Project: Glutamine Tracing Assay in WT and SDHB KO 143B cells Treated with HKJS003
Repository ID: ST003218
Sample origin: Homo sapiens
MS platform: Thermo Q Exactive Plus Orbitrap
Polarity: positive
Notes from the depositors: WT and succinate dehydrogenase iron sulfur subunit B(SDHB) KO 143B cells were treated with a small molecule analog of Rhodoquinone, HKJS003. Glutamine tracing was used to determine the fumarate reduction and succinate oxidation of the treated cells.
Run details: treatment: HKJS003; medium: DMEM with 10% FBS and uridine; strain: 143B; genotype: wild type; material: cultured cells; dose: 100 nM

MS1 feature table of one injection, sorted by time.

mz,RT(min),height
185.129,4.46,4.3e4
242.111,4.46,3.7e4
351.330,4.46,3.3e4
546.401,4.46,3.1e4
491.276,4.46,3.1e4
213.094,4.46,2.9e4
176.038,4.48,5.9e4
183.149,4.48,3.7e4
223.107,4.48,3.0e4
133.064,4.48,3.0e4
258.074,4.51,5.2e5
221.116,4.51,3.7e5
324.092,4.51,2.6e5
246.114,4.51,2.5e5
447.214,4.51,2.1e5
469.197,4.51,1.9e5
209.104,4.51,1.7e5
174.113,4.51,1.4e5
346.074,4.51,1.2e5
105.111,4.51,8.9e4
130.123,4.51,8.2e4
160.097,4.51,8.0e4
416.374,4.51,7.9e4
468.200,4.51,7.5e4
221.110,4.51,6.7e4
265.176,4.51,6.4e4
289.274,4.51,5.7e4
446.218,4.51,5.4e4
499.167,4.51,5.3e4
163.098,4.51,5.1e4
217.119,4.51,4.5e4
708.512,4.51,4.1e4
155.107,4.51,2.9e4
98.024,4.53,1.7e5
492.273,4.53,1.0e5
283.114,4.53,8.1e4
298.096,4.53,5.8e4
152.082,4.53,5.4e4
113.060,4.53,4.9e4
190.032,4.53,4.5e4
101.116,4.53,4.4e4
161.096,4.53,4.4e4
314.269,4.53,3.9e4
196.133,4.53,3.7e4
143.118,4.53,3.0e4
193.097,4.55,2.4e5
105.045,4.55,1.1e5
156.102,4.55,7.9e4
405.200,4.55,5.1e4
149.082,4.55,4.6e4
150.128,4.55,4.1e4
140.127,4.55,2.7e4
152.071,4.58,5.3e5
137.059,4.58,2.2e5
220.139,4.58,1.3e5
309.127,4.58,7.9e4
139.018,4.58,7.8e4
220.012,4.58,7.4e4
521.148,4.58,6.1e4
108.081,4.58,4.6e4
178.036,4.58,4.1e4
634.453,4.58,2.9e4
264.082,4.60,4.7e5
483.193,4.60,2.6e5
220.104,4.60,2.4e5
126.066,4.60,1.9e5
505.175,4.60,1.7e5
220.143,4.60,1.4e5
220.097,4.60,1.3e5
124.076,4.60,1.3e5
220.149,4.60,1.0e5
245.118,4.60,9.0e4
475.170,4.60,7.8e4
199.015,4.60,7.1e4
242.090,4.60,6.9e4
144.175,4.60,6.4e4
220.166,4.60,6.1e4
160.043,4.60,5.7e4
304.074,4.60,5.0e4
355.112,4.60,4.5e4
163.123,4.60,3.6e4
199.085,4.60,3.3e4
354.120,4.63,1.6e5
375.099,4.63,1.6e5
220.094,4.63,1.3e5
139.053,4.63,1.2e5
280.056,4.63,1.1e5
116.035,4.63,1.1e5
178.053,4.63,9.3e4
143.154,4.63,9.2e4
220.224,4.63,8.1e4
259.077,4.63,7.9e4
220.074,4.63,6.4e4
323.096,4.63,6.0e4
120.102,4.63,5.7e4
202.216,4.63,4.8e4
123.092,4.63,4.3e4
199.133,4.63,3.9e4
105.074,4.63,3.7e4
368.153,4.63,3.4e4
